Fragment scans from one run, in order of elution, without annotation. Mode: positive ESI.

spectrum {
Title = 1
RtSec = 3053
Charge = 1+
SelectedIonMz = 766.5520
ProductMz, INTENSITY
749.6703, 42
748.7876, 23
748.0785, 3
731.6862, 4
708.7484, 11
707.5846, 47
706.6150, 7
679.6111, 20
625.6263, 61
624.7087, 3
623.2764, 3
608.6282, 3
583.5982, 5
524.5830, 3
372.4031, 6
341.3825, 5
184.8777, 4
184.0404, 100
}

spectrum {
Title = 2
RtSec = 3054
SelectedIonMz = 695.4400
ProductMz, INTENSITY
583.3154, 10
527.2536, 16
419.2330, 10
363.1707, 37
309.2779, 5
307.1078, 6
281.2459, 4
256.2338, 6
255.2307, 4
228.2031, 4
227.2003, 4
221.1526, 20
193.1582, 4
187.0806, 4
186.0770, 27
185.0762, 36
184.0726, 100
146.9814, 5
}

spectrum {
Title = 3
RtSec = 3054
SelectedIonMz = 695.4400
ProductMz, INTENSITY
677.6650, 5
661.5867, 4
647.5428, 26
640.2675, 4
639.4751, 100
621.5780, 2
591.5702, 1
583.4365, 15
571.6313, 1
570.6130, 3
565.4033, 2
475.3575, 9
419.3013, 6
363.2276, 2
336.2908, 1
186.0502, 2
185.0977, 3
184.0721, 8
}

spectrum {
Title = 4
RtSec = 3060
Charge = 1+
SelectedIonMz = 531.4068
ProductMz, INTENSITY
513.5083, 70
512.6191, 6
475.3928, 13
474.4613, 1
473.5275, 1
471.5015, 1
419.3108, 4
363.3524, 2
346.0534, 3
345.2340, 100
291.2438, 29
273.2108, 41
255.2768, 1
185.1566, 4
167.1332, 3
125.0803, 2
123.0224, 2
111.1118, 7
}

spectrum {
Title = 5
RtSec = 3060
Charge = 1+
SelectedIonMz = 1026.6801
ProductMz, INTENSITY
771.9169, 7
671.4572, 6
640.7542, 7
582.2988, 7
577.9697, 6
444.6666, 7
302.8419, 7
283.2612, 20
256.2343, 11
255.2310, 38
228.2039, 24
227.1995, 100
199.1678, 13
184.0724, 15
133.0850, 12
125.9684, 6
111.0435, 7
106.8902, 10
}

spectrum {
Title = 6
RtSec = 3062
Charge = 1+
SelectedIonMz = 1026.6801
ProductMz, INTENSITY
1009.8195, 49
1008.8928, 100
994.9481, 9
917.6982, 8
864.7335, 9
846.9150, 5
742.8688, 5
647.5043, 7
596.4399, 4
571.5842, 5
540.7109, 8
522.6952, 11
521.5908, 7
520.7332, 7
497.5523, 6
359.3654, 4
255.3000, 14
227.2712, 9
}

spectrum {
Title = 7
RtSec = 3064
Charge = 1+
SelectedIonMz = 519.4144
ProductMz, INTENSITY
502.7428, 12
501.5290, 100
500.5782, 10
489.5845, 4
487.5409, 6
483.5059, 8
477.4322, 4
475.5425, 3
473.5641, 3
463.3169, 12
461.4995, 8
460.7478, 6
459.5006, 5
433.5009, 3
431.4826, 3
407.4841, 2
393.3721, 2
263.3087, 2
}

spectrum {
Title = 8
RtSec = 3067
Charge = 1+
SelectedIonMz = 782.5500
ProductMz, INTENSITY
765.5499, 1
764.6085, 10
724.6522, 2
723.6259, 17
722.7899, 2
695.6687, 4
647.6082, 2
641.6544, 25
599.6289, 3
597.6742, 4
575.6886, 2
479.4738, 3
304.2807, 3
262.1702, 2
208.0699, 2
186.0650, 6
185.0596, 20
184.0754, 100
}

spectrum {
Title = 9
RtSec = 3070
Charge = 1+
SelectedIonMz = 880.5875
ProductMz, INTENSITY
871.7518, 19
864.5433, 15
863.7820, 27
862.6378, 100
848.6819, 9
845.8275, 9
822.7323, 20
820.7981, 9
625.5896, 29
617.5358, 15
614.7126, 17
611.6062, 13
603.7282, 11
581.5770, 8
309.2494, 37
287.0299, 71
283.3181, 11
183.9962, 29
}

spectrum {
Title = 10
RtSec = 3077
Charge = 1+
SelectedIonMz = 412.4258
ProductMz, INTENSITY
395.3713, 10
394.4347, 100
383.4555, 2
376.3442, 2
352.4211, 3
351.6957, 1
338.3871, 8
301.1534, 6
296.3124, 1
268.3307, 2
254.1040, 2
}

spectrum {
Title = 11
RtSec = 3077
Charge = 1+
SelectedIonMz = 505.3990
ProductMz, INTENSITY
497.1190, 5
487.5446, 100
486.9182, 8
475.5661, 6
463.4312, 4
449.1982, 12
435.4926, 3
432.5087, 8
429.4782, 3
421.5165, 3
417.3047, 7
403.4485, 4
353.4305, 3
349.4158, 3
283.3216, 3
267.3058, 6
179.1752, 3
151.1751, 4
}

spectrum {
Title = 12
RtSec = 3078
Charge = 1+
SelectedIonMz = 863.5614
ProductMz, INTENSITY
846.9143, 7
845.8971, 46
831.6860, 11
805.7930, 10
804.9803, 6
803.8197, 8
732.7440, 44
731.7681, 14
678.6691, 100
677.6483, 6
650.6456, 31
603.6727, 12
597.7008, 7
581.5138, 10
577.6288, 58
521.7672, 9
309.3771, 11
287.1214, 9
}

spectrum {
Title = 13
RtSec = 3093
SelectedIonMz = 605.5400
ProductMz, INTENSITY
588.7063, 6
587.6326, 27
586.7859, 9
549.4792, 22
548.8319, 8
531.6290, 17
530.6349, 29
529.7058, 6
322.3456, 24
321.3324, 23
267.2777, 19
266.2864, 100
265.3043, 97
248.2679, 20
247.2957, 18
165.1661, 5
149.1138, 7
135.1199, 8
}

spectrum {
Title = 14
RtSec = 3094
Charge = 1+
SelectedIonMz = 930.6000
ProductMz, INTENSITY
914.0649, 52
912.8585, 100
898.8235, 23
895.0042, 15
872.8696, 20
872.0104, 15
870.8212, 11
857.8203, 13
855.1281, 12
781.1326, 12
745.7146, 14
744.6666, 14
634.8040, 14
577.6650, 16
484.5417, 14
323.3304, 12
309.3656, 23
287.1420, 19
}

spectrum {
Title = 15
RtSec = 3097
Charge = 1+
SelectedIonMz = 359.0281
ProductMz, INTENSITY
334.0825, 35
266.9251, 33
265.0247, 100
251.0478, 52
213.0050, 31
211.1987, 42
170.2126, 32
163.1482, 56
149.1317, 92
107.0858, 46
95.0848, 50
92.0755, 31
}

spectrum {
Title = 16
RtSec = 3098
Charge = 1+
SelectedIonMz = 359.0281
ProductMz, INTENSITY
342.2992, 23
341.2928, 100
331.2777, 9
323.3377, 12
321.1896, 10
301.1435, 15
285.3006, 9
259.0199, 10
247.9135, 8
233.2923, 20
217.2129, 14
185.0577, 11
183.2058, 14
163.1942, 21
137.1696, 8
123.1261, 15
121.0470, 16
107.0252, 10
}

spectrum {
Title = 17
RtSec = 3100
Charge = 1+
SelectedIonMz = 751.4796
ProductMz, INTENSITY
733.6791, 2
705.5303, 100
704.1085, 2
647.5428, 20
610.6242, 10
609.5989, 1
184.0510, 3
}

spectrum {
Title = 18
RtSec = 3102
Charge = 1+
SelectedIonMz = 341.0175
ProductMz, INTENSITY
341.0173, 100
327.9673, 1
326.9692, 1
325.9860, 44
324.9862, 48
310.9655, 1
285.2783, 1
109.1015, 1
95.0854, 1
92.0565, 1
91.0573, 3
}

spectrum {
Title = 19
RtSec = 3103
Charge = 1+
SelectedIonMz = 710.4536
ProductMz, INTENSITY
647.4119, 5
640.4695, 3
598.2982, 5
577.5061, 3
569.4512, 14
547.4718, 12
413.2005, 3
367.1616, 3
309.2752, 3
262.2552, 4
186.0774, 6
185.0769, 13
184.0728, 100
164.0080, 14
120.9660, 6
119.1266, 3
109.1013, 3
97.1013, 3
}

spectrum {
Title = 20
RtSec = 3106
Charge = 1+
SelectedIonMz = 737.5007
ProductMz, INTENSITY
706.5419, 5
661.4398, 14
639.4398, 52
605.3730, 17
554.4885, 11
552.2758, 6
549.3090, 9
453.4725, 6
382.2602, 5
341.0004, 7
324.9713, 7
321.1922, 6
315.0325, 6
300.8040, 5
294.7910, 6
186.0766, 7
185.0765, 13
184.0725, 100
}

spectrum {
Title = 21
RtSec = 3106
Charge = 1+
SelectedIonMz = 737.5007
ProductMz, INTENSITY
720.7845, 10
719.6934, 28
718.8311, 7
705.8286, 4
701.8021, 4
691.5221, 8
681.5688, 5
679.6733, 100
678.8290, 35
677.7175, 6
661.6364, 6
647.5804, 6
639.5491, 52
596.6566, 33
552.5918, 86
551.5708, 10
185.1112, 4
184.0697, 11
}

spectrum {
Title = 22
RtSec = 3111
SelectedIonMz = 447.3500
ProductMz, INTENSITY
432.0526, 2
431.1064, 100
343.0467, 3
307.2047, 6
289.0880, 19
149.0164, 1
141.0685, 11
99.0666, 2
85.1223, 2
}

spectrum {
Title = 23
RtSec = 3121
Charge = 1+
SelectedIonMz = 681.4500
ProductMz, INTENSITY
663.4420, 35
625.3607, 11
607.3796, 100
606.3773, 21
569.2935, 6
553.3326, 6
552.3336, 3
551.3173, 94
550.3145, 41
549.3094, 5
497.2701, 7
496.2661, 8
495.2560, 17
494.2519, 15
493.2536, 3
475.2585, 13
282.2498, 4
281.2467, 6
}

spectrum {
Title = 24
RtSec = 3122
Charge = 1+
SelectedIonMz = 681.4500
ProductMz, INTENSITY
664.1935, 4
663.5323, 100
662.8190, 41
661.8260, 3
625.5097, 10
624.5332, 4
609.5134, 5
608.5066, 2
607.5105, 7
606.5211, 2
}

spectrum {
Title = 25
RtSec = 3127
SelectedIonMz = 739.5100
ProductMz, INTENSITY
641.4416, 3
598.4891, 100
597.4825, 6
331.2823, 2
312.2606, 23
311.2571, 27
238.2232, 2
237.2201, 4
204.1821, 3
203.1786, 4
185.0762, 9
184.0728, 85
135.1166, 2
121.1011, 3
119.0851, 3
107.0852, 2
105.0696, 2
95.0854, 5
}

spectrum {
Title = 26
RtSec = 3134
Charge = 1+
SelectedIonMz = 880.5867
ProductMz, INTENSITY
864.0677, 3
862.7877, 19
848.7396, 6
845.7596, 4
822.8197, 11
820.6887, 5
804.7117, 4
786.7323, 3
710.7490, 3
627.6423, 3
625.7575, 24
614.6519, 4
611.6025, 3
601.6998, 3
552.5272, 3
361.1094, 3
184.8793, 4
184.0148, 100
}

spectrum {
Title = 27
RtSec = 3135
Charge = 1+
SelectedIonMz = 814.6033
ProductMz, INTENSITY
797.6855, 2
796.8436, 9
780.7296, 1
756.7941, 4
755.6211, 9
716.7117, 3
693.7382, 1
673.7092, 9
672.9879, 3
631.4121, 2
630.2294, 5
629.6215, 100
628.6764, 14
627.6517, 16
601.6919, 4
284.0903, 2
283.2657, 20
184.0838, 8
}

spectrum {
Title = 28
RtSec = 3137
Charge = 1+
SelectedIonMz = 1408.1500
ProductMz, INTENSITY
888.7623, 43
887.7635, 76
886.7579, 40
808.8579, 1
719.7844, 2
718.6919, 4
717.6724, 3
705.6759, 45
704.6855, 100
703.6901, 68
687.7360, 1
686.6689, 3
685.7245, 2
367.1642, 1
}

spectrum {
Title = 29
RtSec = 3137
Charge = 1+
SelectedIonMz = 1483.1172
ProductMz, INTENSITY
1424.2444, 1
964.4297, 3
963.7025, 100
904.7739, 1
886.8389, 1
883.8231, 2
794.6732, 8
781.6193, 1
780.6381, 83
717.7419, 2
703.6570, 50
685.6758, 2
}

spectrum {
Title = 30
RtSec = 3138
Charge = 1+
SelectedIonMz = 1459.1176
ProductMz, INTENSITY
1400.2104, 1
939.7419, 100
880.7876, 1
859.7379, 2
770.7329, 8
757.6598, 2
756.6973, 74
756.0730, 4
717.7120, 3
703.7007, 48
685.6841, 2
}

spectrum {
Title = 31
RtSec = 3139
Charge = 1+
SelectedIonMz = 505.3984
ProductMz, INTENSITY
497.0123, 10
488.4464, 17
487.5025, 100
477.5414, 4
475.5648, 11
473.5533, 24
469.5600, 9
461.7388, 3
447.4949, 12
445.4227, 5
431.4623, 4
416.9158, 3
393.4377, 3
343.1692, 3
283.1087, 3
281.0336, 5
251.2690, 3
211.1704, 3
}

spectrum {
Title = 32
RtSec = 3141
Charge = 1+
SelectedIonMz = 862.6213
ProductMz, INTENSITY
703.5415, 6
697.4593, 6
650.8823, 6
559.1033, 5
414.0763, 6
312.7328, 5
305.8875, 6
264.2674, 17
235.0829, 6
197.1647, 6
185.0763, 12
184.0727, 100
97.0358, 5
}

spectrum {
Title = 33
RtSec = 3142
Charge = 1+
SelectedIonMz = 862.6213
ProductMz, INTENSITY
845.8062, 2
844.7385, 100
830.8082, 1
745.6056, 4
731.6406, 17
730.7089, 4
700.6997, 2
682.7239, 3
677.6985, 10
538.5740, 10
521.5835, 1
520.6089, 37
}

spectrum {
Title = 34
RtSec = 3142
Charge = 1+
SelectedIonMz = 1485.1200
ProductMz, INTENSITY
1426.3409, 2
965.7480, 42
964.7687, 100
963.7592, 56
905.7059, 2
884.7902, 2
796.7961, 4
795.6924, 8
794.6455, 6
782.6672, 28
781.6780, 73
780.6992, 51
718.7419, 3
717.7416, 1
705.6967, 12
704.6986, 42
703.6881, 36
686.7874, 2
}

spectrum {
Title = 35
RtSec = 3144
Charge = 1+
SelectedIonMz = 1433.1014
ProductMz, INTENSITY
1374.2847, 1
914.6495, 2
913.7234, 100
886.7366, 2
854.7277, 1
833.8301, 1
744.6708, 8
731.3060, 2
730.6464, 77
717.7731, 3
704.6011, 1
703.6887, 54
685.7842, 2
}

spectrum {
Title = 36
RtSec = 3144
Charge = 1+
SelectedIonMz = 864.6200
ProductMz, INTENSITY
847.7709, 7
846.7269, 100
832.8175, 3
806.7415, 16
805.6964, 4
733.8146, 9
732.7427, 4
684.5851, 2
679.6781, 34
651.7218, 7
540.6117, 5
539.5072, 2
538.5632, 5
522.6648, 18
521.6940, 14
520.7542, 3
504.4985, 2
184.0245, 4
}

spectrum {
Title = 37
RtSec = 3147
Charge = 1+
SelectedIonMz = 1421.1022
ProductMz, INTENSITY
1362.2950, 1
902.5641, 3
901.6746, 100
886.8540, 2
842.7761, 1
821.7383, 1
732.7173, 9
719.4972, 1
718.6499, 70
718.0032, 8
703.6436, 57
685.6776, 2
}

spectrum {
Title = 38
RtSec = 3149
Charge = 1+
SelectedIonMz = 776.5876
ProductMz, INTENSITY
759.7656, 5
758.7937, 14
733.5610, 2
718.6752, 28
717.4982, 12
635.6258, 10
593.6233, 3
592.6232, 2
591.5932, 100
589.6952, 2
584.6534, 3
577.5755, 20
563.7000, 2
504.4668, 1
392.3818, 3
385.3395, 2
309.3631, 2
184.0297, 56
}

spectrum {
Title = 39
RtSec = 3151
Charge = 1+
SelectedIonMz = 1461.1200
ProductMz, INTENSITY
941.7256, 48
940.7762, 100
939.7604, 51
860.7859, 2
772.6968, 3
771.7860, 9
770.8022, 5
758.6815, 32
757.6836, 74
756.6686, 51
731.7254, 6
730.7245, 8
718.8072, 3
717.8793, 2
705.6820, 21
704.7041, 49
703.7056, 37
686.8732, 2
}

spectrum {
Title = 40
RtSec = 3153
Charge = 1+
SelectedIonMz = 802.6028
ProductMz, INTENSITY
743.4594, 15
683.4507, 1
619.4675, 100
597.4852, 15
487.2216, 3
445.2213, 1
444.2167, 1
441.2343, 1
313.2723, 7
194.0399, 2
193.0365, 10
184.0726, 35
146.9812, 52
95.0855, 1
}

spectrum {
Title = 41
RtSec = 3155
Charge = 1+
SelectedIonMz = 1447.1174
ProductMz, INTENSITY
1388.3588, 1
928.5402, 2
927.7042, 100
886.7949, 1
868.7578, 1
847.7594, 2
758.6265, 9
745.5938, 1
744.6517, 80
717.7529, 3
703.6624, 54
685.7332, 2
}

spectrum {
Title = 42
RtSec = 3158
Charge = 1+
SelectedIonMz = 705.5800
ProductMz, INTENSITY
186.0771, 11
185.0764, 27
184.0728, 100
124.9995, 3
104.1069, 1
}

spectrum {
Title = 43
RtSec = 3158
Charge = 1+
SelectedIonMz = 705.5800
ProductMz, INTENSITY
687.6877, 18
686.6946, 6
186.0985, 11
185.0905, 26
184.0797, 100
}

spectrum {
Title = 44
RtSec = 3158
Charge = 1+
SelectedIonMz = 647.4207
ProductMz, INTENSITY
647.4214, 90
591.3590, 100
535.2965, 56
479.2341, 7
}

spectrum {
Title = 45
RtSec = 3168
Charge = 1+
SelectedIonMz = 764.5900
ProductMz, INTENSITY
746.7048, 2
706.7170, 13
705.7672, 1
666.5773, 1
624.4258, 2
623.5875, 100
579.6489, 42
578.6829, 8
577.6182, 5
184.9578, 1
184.0375, 29
}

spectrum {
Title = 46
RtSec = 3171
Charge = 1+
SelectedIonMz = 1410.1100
ProductMz, INTENSITY
1351.1825, 3
890.7498, 73
889.7289, 100
887.8131, 2
886.7736, 2
830.6934, 2
809.8475, 2
721.7002, 6
720.6860, 8
718.7255, 3
717.7086, 3
707.6732, 48
706.6833, 78
705.8120, 4
704.7062, 47
703.7570, 60
702.8748, 2
686.6985, 2
}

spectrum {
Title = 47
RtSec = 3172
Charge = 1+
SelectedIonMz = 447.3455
ProductMz, INTENSITY
430.9958, 7
429.4603, 5
307.1830, 28
289.1063, 100
149.0118, 5
141.0980, 56
99.0697, 11
85.1068, 11
}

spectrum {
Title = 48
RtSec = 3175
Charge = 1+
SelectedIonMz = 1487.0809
ProductMz, INTENSITY
1429.3123, 7
965.7919, 8
796.7035, 16
783.6671, 6
782.6638, 100
781.6803, 40
780.6663, 30
758.6937, 7
757.7560, 14
756.6531, 11
744.6440, 29
731.6996, 13
730.6396, 9
720.7032, 14
708.6650, 9
707.6505, 32
706.6736, 86
706.0488, 7
}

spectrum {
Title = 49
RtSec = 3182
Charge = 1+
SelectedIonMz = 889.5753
ProductMz, INTENSITY
706.5359, 4
629.5427, 9
625.5326, 3
605.5150, 3
603.5448, 4
547.1305, 3
354.3722, 3
345.2784, 7
341.3041, 8
289.2522, 10
265.0941, 10
263.0721, 3
233.0678, 49
223.8613, 3
185.0744, 4
184.0726, 100
109.1013, 5
106.8914, 4
}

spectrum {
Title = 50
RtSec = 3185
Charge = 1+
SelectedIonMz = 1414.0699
ProductMz, INTENSITY
1355.2279, 4
1354.2175, 3
891.7496, 3
890.7593, 7
889.7537, 4
792.8530, 1
722.7628, 5
721.6894, 15
720.6861, 11
708.6517, 35
707.6649, 100
706.6920, 79
}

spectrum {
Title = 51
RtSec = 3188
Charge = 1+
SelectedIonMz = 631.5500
ProductMz, INTENSITY
613.6784, 55
575.5662, 17
573.6118, 11
557.6315, 26
347.3219, 59
346.3937, 100
345.3202, 60
328.3394, 15
290.3026, 27
289.3139, 18
272.3312, 18
271.3257, 16
269.2541, 11
268.2621, 16
267.2928, 16
203.2423, 12
175.1384, 16
163.1970, 16
}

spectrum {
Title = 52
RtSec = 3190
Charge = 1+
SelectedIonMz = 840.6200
ProductMz, INTENSITY
823.6075, 1
822.7253, 6
808.7803, 1
781.6241, 3
780.8898, 1
742.7506, 2
709.6172, 5
708.6747, 2
656.5294, 1
655.6559, 100
654.7375, 17
653.6464, 11
627.6235, 8
577.3965, 1
184.0063, 8
}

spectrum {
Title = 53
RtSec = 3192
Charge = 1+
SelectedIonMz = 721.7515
ProductMz, INTENSITY
386.2759, 4
385.2715, 2
368.3873, 10
354.3687, 1
198.0882, 5
187.0796, 3
186.0770, 17
185.0763, 26
184.0726, 100
124.9987, 2
}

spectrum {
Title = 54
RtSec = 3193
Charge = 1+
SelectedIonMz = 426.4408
ProductMz, INTENSITY
409.4224, 13
408.4686, 100
380.4582, 2
370.4375, 4
368.3471, 1
338.3939, 1
326.2694, 1
270.3042, 1
}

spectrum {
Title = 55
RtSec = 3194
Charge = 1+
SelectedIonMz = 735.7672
ProductMz, INTENSITY
187.0810, 1
186.0770, 13
185.0763, 23
184.0728, 100
124.9993, 2
}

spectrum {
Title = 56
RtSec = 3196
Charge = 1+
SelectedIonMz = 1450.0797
ProductMz, INTENSITY
1391.2169, 6
927.7456, 5
889.7125, 6
829.7864, 2
791.7247, 1
758.6917, 13
746.6561, 2
745.5986, 2
744.6650, 100
732.7603, 3
720.6771, 12
719.7408, 2
718.7040, 2
707.5791, 2
706.6448, 87
}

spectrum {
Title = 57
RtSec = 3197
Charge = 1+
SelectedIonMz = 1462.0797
ProductMz, INTENSITY
1404.3209, 5
1403.2571, 4
940.7831, 4
939.7833, 7
890.7128, 3
889.7134, 5
771.6996, 8
770.7263, 14
757.6972, 54
756.7028, 100
733.6570, 3
732.7169, 4
730.6805, 4
721.6717, 6
720.7130, 14
718.6914, 2
707.6642, 39
706.6721, 92
}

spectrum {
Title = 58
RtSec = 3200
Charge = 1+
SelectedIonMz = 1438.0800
ProductMz, INTENSITY
1379.2465, 7
915.7488, 7
914.7921, 1
890.8000, 2
889.7605, 6
791.7413, 2
746.6989, 14
745.7299, 2
744.7538, 2
733.9572, 2
732.6761, 96
731.7020, 14
730.6968, 11
721.7036, 2
720.6765, 14
708.6516, 3
707.6592, 13
706.6631, 100
}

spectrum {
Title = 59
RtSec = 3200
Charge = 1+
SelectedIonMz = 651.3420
ProductMz, INTENSITY
635.4361, 1
634.4341, 100
633.8192, 45
632.6929, 7
632.0793, 2
619.7124, 1
595.4734, 13
594.5018, 13
593.5394, 4
591.8016, 4
590.6462, 1
577.5854, 2
539.4367, 1
341.4045, 3
322.0408, 43
296.2867, 1
295.3014, 88
277.3013, 10
}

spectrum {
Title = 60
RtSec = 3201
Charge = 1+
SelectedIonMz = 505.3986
ProductMz, INTENSITY
496.9452, 4
488.5559, 9
487.5262, 98
486.7085, 9
477.5704, 3
475.5375, 100
473.5686, 22
469.5241, 8
463.5651, 5
459.4768, 9
449.4381, 15
447.5462, 7
445.4940, 5
417.2911, 3
363.4256, 5
361.4107, 4
283.1752, 3
281.2795, 2
}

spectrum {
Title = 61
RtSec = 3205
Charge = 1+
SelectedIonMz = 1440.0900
ProductMz, INTENSITY
1381.1841, 5
1380.1975, 6
916.7437, 7
915.6991, 3
890.7003, 6
889.7214, 4
748.6508, 4
747.6642, 15
746.6720, 10
734.6433, 30
733.6425, 100
732.6398, 71
722.6411, 4
721.6489, 11
720.6718, 10
708.6451, 27
707.6630, 87
706.6564, 72
}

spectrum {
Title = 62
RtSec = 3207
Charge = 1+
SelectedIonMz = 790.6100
ProductMz, INTENSITY
773.8209, 1
772.7734, 3
771.8373, 1
732.6990, 12
731.6989, 3
730.7469, 1
692.7255, 1
650.2766, 2
649.6516, 44
649.0186, 3
606.6354, 2
605.6775, 100
604.7264, 15
603.6790, 10
184.0582, 13
}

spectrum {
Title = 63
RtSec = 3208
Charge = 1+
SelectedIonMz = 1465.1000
ProductMz, INTENSITY
1406.2482, 3
1405.2236, 2
916.7983, 3
915.7825, 6
817.8015, 1
758.7048, 2
757.7061, 2
756.7036, 1
747.7045, 7
746.7244, 14
734.6641, 1
733.6470, 46
732.7261, 100
708.7181, 2
707.7259, 2
706.7701, 2
}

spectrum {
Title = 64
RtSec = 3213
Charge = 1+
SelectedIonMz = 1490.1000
ProductMz, INTENSITY
1431.2654, 8
1430.1942, 9
784.6946, 12
783.7169, 36
782.6901, 27
771.7332, 17
770.7002, 11
758.6731, 30
757.6973, 100
756.7070, 84
747.7119, 11
746.7451, 13
734.6880, 23
733.7119, 88
732.7125, 84
708.6831, 6
707.6852, 24
706.6891, 25
}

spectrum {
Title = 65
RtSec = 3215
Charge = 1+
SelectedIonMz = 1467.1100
ProductMz, INTENSITY
1408.2365, 3
1407.2535, 5
1406.6194, 1
917.7478, 5
916.7626, 6
915.7906, 2
819.8436, 1
818.8123, 2
749.7262, 2
748.6945, 13
747.7059, 16
746.7217, 7
735.6523, 15
734.6731, 74
733.7109, 100
732.7258, 55
}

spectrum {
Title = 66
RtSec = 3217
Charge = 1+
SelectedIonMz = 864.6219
ProductMz, INTENSITY
846.7140, 1
806.7361, 1
734.4521, 4
733.6775, 100
732.7521, 22
702.5951, 2
679.6923, 6
598.6638, 1
540.6454, 16
}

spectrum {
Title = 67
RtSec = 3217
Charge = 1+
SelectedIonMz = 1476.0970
ProductMz, INTENSITY
1417.2250, 6
1109.8748, 1
953.6846, 4
927.7717, 6
915.8037, 5
784.8607, 1
771.7878, 2
770.7252, 16
769.9595, 1
758.7141, 14
746.6999, 15
745.8882, 2
744.6924, 100
733.5344, 2
732.6718, 90
720.7921, 2
706.6885, 12
705.7660, 2
}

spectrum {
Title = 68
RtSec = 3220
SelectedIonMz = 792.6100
ProductMz, INTENSITY
775.8539, 3
774.7084, 6
734.6660, 7
733.5743, 100
707.7311, 2
694.7347, 4
651.6523, 35
650.6338, 4
649.5803, 1
634.5659, 1
623.7538, 3
609.6311, 18
607.6794, 11
606.6958, 3
605.6084, 5
587.6626, 2
509.4659, 2
184.0683, 16
}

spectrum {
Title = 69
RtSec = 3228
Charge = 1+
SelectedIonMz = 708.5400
ProductMz, INTENSITY
309.2777, 2
186.0769, 12
185.0763, 25
184.0727, 100
124.9994, 3
}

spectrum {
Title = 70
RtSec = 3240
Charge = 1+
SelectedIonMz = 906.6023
ProductMz, INTENSITY
889.8735, 20
888.8031, 28
874.9213, 15
872.0084, 5
870.8014, 8
848.8285, 9
847.7175, 7
846.7903, 21
830.9916, 5
651.6630, 100
650.5674, 20
649.5952, 8
614.7852, 5
603.6027, 5
429.2545, 15
355.0397, 14
311.3038, 5
309.3272, 10
}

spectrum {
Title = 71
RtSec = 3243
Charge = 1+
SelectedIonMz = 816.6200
ProductMz, INTENSITY
799.7972, 2
798.7273, 3
758.6687, 3
757.6798, 12
756.7260, 2
718.7457, 2
675.6437, 3
633.6407, 2
632.5772, 1
631.6422, 100
630.7069, 18
629.6320, 11
603.7257, 2
184.0074, 9
}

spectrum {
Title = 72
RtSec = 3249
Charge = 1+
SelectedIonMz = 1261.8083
ProductMz, INTENSITY
1244.2134, 32
1228.2894, 28
1119.9939, 71
1118.2961, 39
983.9436, 34
954.8151, 32
933.5304, 35
873.7062, 46
734.5850, 54
733.7269, 100
732.6975, 58
720.8446, 32
626.4738, 25
612.8477, 42
581.6450, 31
557.3835, 22
527.4391, 28
283.2766, 27
}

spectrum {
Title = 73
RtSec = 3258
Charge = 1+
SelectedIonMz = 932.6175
ProductMz, INTENSITY
916.0709, 8
914.9414, 26
900.8398, 17
897.7367, 7
886.8175, 4
872.8242, 7
796.8610, 4
747.6636, 16
746.6338, 100
653.7343, 4
635.7886, 5
627.8208, 5
621.7012, 3
606.7042, 5
605.7247, 13
383.3658, 8
364.3231, 21
295.3019, 4
}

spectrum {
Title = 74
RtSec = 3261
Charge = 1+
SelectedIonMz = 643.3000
ProductMz, INTENSITY
626.3051, 100
625.1356, 17
623.5161, 1
559.5724, 1
342.1194, 14
341.1365, 3
340.0678, 5
268.2502, 10
267.3152, 35
250.2823, 1
}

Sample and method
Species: Homo sapiens
Mass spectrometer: LTQ Orbitrap Velos
Time: 48 h
Treatment: mock infection (control)
Method: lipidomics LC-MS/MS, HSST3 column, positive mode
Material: primary lung fibroblasts
Study: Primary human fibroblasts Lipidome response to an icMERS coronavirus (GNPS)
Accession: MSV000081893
